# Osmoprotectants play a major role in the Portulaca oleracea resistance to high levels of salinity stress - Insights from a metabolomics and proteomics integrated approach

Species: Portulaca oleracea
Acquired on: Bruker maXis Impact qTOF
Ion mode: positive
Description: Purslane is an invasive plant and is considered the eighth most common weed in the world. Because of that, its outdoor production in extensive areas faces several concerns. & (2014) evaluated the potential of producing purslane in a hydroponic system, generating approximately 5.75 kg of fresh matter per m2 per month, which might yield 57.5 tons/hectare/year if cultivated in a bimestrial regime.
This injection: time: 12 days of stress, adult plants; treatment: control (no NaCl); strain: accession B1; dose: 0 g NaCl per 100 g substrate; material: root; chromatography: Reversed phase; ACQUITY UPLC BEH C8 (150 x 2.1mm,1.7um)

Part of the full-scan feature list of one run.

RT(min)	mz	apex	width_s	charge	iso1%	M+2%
16.17	250.2	2.3e3	45	-	-	-
16.17	469.3	2.0e3	12	-	-	-
16.17	723.0	1.6e3	8	-	-	-
16.19	663.5	1.1e3	2	-	-	-
16.19	245.1	1.4e3	5	-	-	-
16.20	162.0	1.5e3	3	-	-	-
16.21	725.0	2.4e3	58	-	-	-
16.21	100.5	1.2e3	3	-	-	-
16.21	441.4	2.5e3	7	-	-	-
16.21	393.3	2.4e3	2	-	-	-
16.21	339.3	1.4e3	6	-	-	-
16.22	385.3	1.9e3	13	-	-	-
16.22	698.5	1.3e3	3	-	-	-
16.23	98.5	1.8e3	10	-	-	-
16.23	457.3	1.7e3	8	-	-	-
16.23	452.4	1.4e3	3	-	-	-
16.24	147.0	1.5e3	14	-	-	-
16.24	393.3	1.8e3	1	-	-	-
16.25	457.3	1.9e3	12	-	-	-
16.25	441.3	1.8e3	3	-	-	-
16.27	696.5	2.5e3	48	-	-	-
16.27	106.0	1.6e3	6	-	-	-
16.27	441.4	1.4e3	8	-	-	-
16.27	245.1	1.3e3	3	-	-	-
16.28	385.3	1.8e3	3	-	-	-
16.28	488.4	1.6e3	5	-	-	-
16.28	812.1	1.5e3	1	-	-	-
16.29	503.3	1.5e3	6	-	-	-
16.29	371.3	1.9e3	8	-	-	-
16.29	347.3	1.2e3	3	-	-	-
16.30	150.1	1.9e3	44	-	-	-
16.30	751.5	1.5e3	3	-	-	-
16.31	394.3	1.6e3	5	-	-	-
16.32	754.5	1.8e3	14	-	-	-
16.32	162.0	1.7e3	5	-	-	-
16.32	551.6	1.6e3	10	-	-	-
16.32	723.0	1.4e3	2	-	-	-
16.34	297.2	1.3e3	6	-	-	-
16.34	109.5	1.0e3	4	-	-	-
16.35	694.0	1.9e3	19	-	-	-
16.35	383.3	1.3e3	5	-	-	-
16.36	575.4	1.3e3	3	-	-	-
16.36	698.4	1.7e3	6	-	-	-
16.36	304.3	1.5e3	5	-	-	-
16.37	98.0	2.0e3	3	-	-	-
16.39	160.0	1.7e3	17	-	-	-
16.39	245.1	1.4e3	7	-	-	-
16.39	429.3	1.2e3	3	-	-	-
16.40	195.1	1.6e3	4	-	-	-
16.42	414.3	1.8e3	8	-	-	-
16.42	385.3	1.7e3	4	-	-	-
16.42	551.6	1.2e3	5	-	-	-
16.42	353.3	2.0e3	17	-	-	-
16.44	494.6	1.7e3	40	-	-	-
16.44	91.0	1.5e3	13	-	-	-
16.45	371.3	2.3e3	2	-	-	-
16.45	427.3	1.4e3	2	-	-	-
16.45	614.5	1.2e3	4	-	-	-
16.45	147.0	2.0e3	17	-	-	-
16.47	391.3	2.0e3	5	-	-	-
16.48	693.5	2.3e3	44	-	-	-
16.49	751.5	1.7e3	14	-	-	-
16.49	194.1	1.5e3	3	-	-	-
16.49	167.0	1.5e3	4	-	-	-
16.49	325.3	1.2e3	2	-	-	-
16.50	383.2	1.2e3	2	-	-	-
16.51	150.1	1.4e3	3	-	-	-
16.51	245.1	1.5e3	2	-	-	-
16.52	98.0	1.9e3	6	-	-	-
16.52	698.5	1.1e3	3	-	-	-
16.54	429.3	1.7e3	7	-	-	-
16.55	383.3	1.7e3	2	-	-	-
16.55	147.1	1.7e3	8	-	-	-
16.55	129.1	1.5e3	7	-	-	-
16.56	195.1	2.4e3	22	-	-	-
16.56	241.2	2.0e3	9	-	-	-
16.56	575.1	1.7e3	3	-	-	-
16.56	283.3	1.9e3	6	-	-	-
16.57	725.5	1.8e3	7	-	-	-
16.57	570.5	1.7e3	3	-	-	-
16.57	372.3	1.7e3	3	-	-	-
16.58	496.3	1.1e3	2	-	-	-
16.59	245.1	1.4e3	5	-	-	-
16.60	98.0	1.9e3	2	-	-	-
16.61	391.3	1.6e3	14	-	-	-
16.61	783.0	1.5e3	4	-	-	-
16.62	194.1	1.3e3	2	-	-	-
16.62	645.5	1.3e3	2	-	-	-
16.62	385.3	1.3e3	3	-	-	-
16.62	751.5	1.3e3	3	-	-	-
16.63	754.5	1.8e3	12	-	-	-
16.64	452.4	1.4e3	5	-	-	-
16.64	531.4	1.4e3	3	-	-	-
16.65	610.2	1.5e3	16	-	-	-
16.66	473.2	1.8e3	11	-	-	-
16.66	458.3	1.8e3	6	-	-	-
16.66	496.4	1.2e3	1	-	-	-
16.67	601.5	1.7e3	4	-	-	-
16.68	596.5	1.8e3	8	-	-	-
16.68	377.3	1.5e3	3	-	-	-
16.69	100.1	1.2e3	4	-	-	-
16.69	113.1	1.2e3	3	-	-	-
16.70	211.0	1.8e3	6	-	-	-
16.70	511.2	1.4e3	4	-	-	-
16.70	606.9	1.2e3	4	-	-	-
16.70	193.0	1.7e3	7	-	-	-
16.70	751.5	1.7e3	4	-	-	-
16.71	480.2	1.9e3	13	-	-	-
16.71	452.4	1.2e3	3	-	-	-
16.71	570.5	1.2e3	4	-	-	-
16.71	469.4	1.5e3	4	-	-	-
16.71	98.0	1.3e3	5	-	-	-
16.72	158.2	1.5e3	11	-	-	-
16.72	469.4	1.7e3	2	-	-	-
16.74	338.3	1.8e3	10	-	-	-
16.74	611.4	1.4e3	5	-	-	-
16.75	557.4	1.7e3	6	-	-	-
16.75	162.0	1.6e3	3	-	-	-
16.75	224.1	1.6e3	11	-	-	-
16.75	150.1	1.5e3	14	-	-	-
16.76	754.0	2.2e3	44	-	-	-
16.77	160.0	1.8e3	7	-	-	-
16.78	610.2	1.3e3	2	-	-	-
16.78	754.5	1.7e3	9	-	-	-
16.78	482.4	1.5e3	6	-	-	-
16.79	96.0	1.7e3	12	-	-	-
16.80	513.4	2.0e3	16	-	-	-
16.80	610.0	1.4e3	5	-	-	-
16.80	403.1	1.6e3	5	-	-	-
16.81	469.4	1.9e3	11	-	-	-
16.82	664.5	2.4e3	20	-	-	-
16.82	245.0	1.6e3	14	-	-	-
16.83	606.4	2.2e3	20	-	-	-
16.83	162.0	1.6e3	3	-	-	-
16.83	606.9	1.6e3	9	-	-	-
16.83	665.0	1.6e3	18	-	-	-
16.83	367.1	1.5e3	2	-	-	-
16.85	103.1	1.3e3	3	-	-	-
16.87	385.2	1.5e3	10	-	-	-
16.87	540.4	1.1e3	3	-	-	-
16.88	150.1	1.6e3	3	-	-	-
16.88	539.3	1.4e3	2	-	-	-
16.90	250.2	2.2e3	20	-	-	-
16.90	372.2	1.7e3	8	-	-	-
16.90	357.1	1.9e3	6	-	-	-
16.90	425.4	1.6e3	13	-	-	-
16.91	469.3	1.7e3	13	-	-	-
16.91	589.4	1.2e3	3	-	-	-
16.92	301.1	2.0e3	21	-	-	-
16.92	305.1	2.4e3	12	-	-	-
16.92	349.2	2.3e3	86	-	-	-
16.92	81.0	2.1e3	5	-	-	-
16.93	531.4	1.5e3	10	-	-	-
16.93	367.1	2.0e3	7	-	-	-
16.93	339.3	1.8e3	20	-	-	-
16.93	383.2	1.5e3	15	-	-	-
16.93	698.4	1.2e3	3	-	-	-
16.94	756.5	1.8e3	5	-	-	-
16.95	414.3	2.3e3	7	-	-	-
16.95	507.1	1.9e3	5	-	-	-
16.95	626.4	1.7e3	6	-	-	-
16.95	757.0	1.4e3	5	-	-	-
16.95	326.3	2.2e3	13	-	-	-
16.95	430.9	2.1e3	4	-	-	-
16.95	172.1	2.1e3	10	-	-	-
16.95	670.4	1.6e3	6	-	-	-
16.95	785.5	1.4e3	5	-	-	-
16.95	814.5	1.4e3	3	-	-	-
16.96	294.9	2.2e3	2	-	-	-
16.96	261.1	2.2e3	9	-	-	-
16.97	582.9	1.4e3	2	-	-	-
16.97	245.1	1.3e3	2	-	-	-
16.97	232.9	2.2e3	9	-	-	-
16.97	619.4	2.2e3	8	-	-	-
16.97	150.1	1.7e3	4	-	-	-
16.98	557.1	2.4e3	9	-	-	-
16.98	619.9	1.9e3	4	-	-	-
16.98	598.8	1.5e3	2	-	-	-
16.98	677.4	2.2e3	7	-	-	-
16.98	626.9	1.2e3	4	-	-	-
17.00	677.9	1.5e3	6	-	-	-
17.00	614.8	1.5e3	3	-	-	-
17.01	232.1	2.0e3	5	-	-	-
17.01	754.0	1.8e3	4	-	-	-
17.01	409.3	1.6e3	3	-	-	-
17.01	412.8	1.4e3	3	-	-	-
17.02	122.1	1.6e3	5	-	-	-
17.02	495.2	1.3e3	8	-	-	-
17.02	562.8	2.0e3	4	-	-	-
17.02	358.8	2.0e3	3	-	-	-
17.02	616.9	1.9e3	6	-	-	-
17.02	304.3	1.5e3	2	-	-	-
17.02	523.6	1.4e3	5	-	-	-
17.03	521.8	1.8e3	5	-	-	-
17.03	546.8	1.6e3	4	-	-	-
17.03	646.8	1.3e3	3	-	-	-
17.03	510.8	1.8e3	3	-	-	-
17.03	266.8	1.8e3	5	-	-	-
17.03	114.9	1.6e3	4	-	-	-
17.04	494.6	1.9e3	12	-	-	-
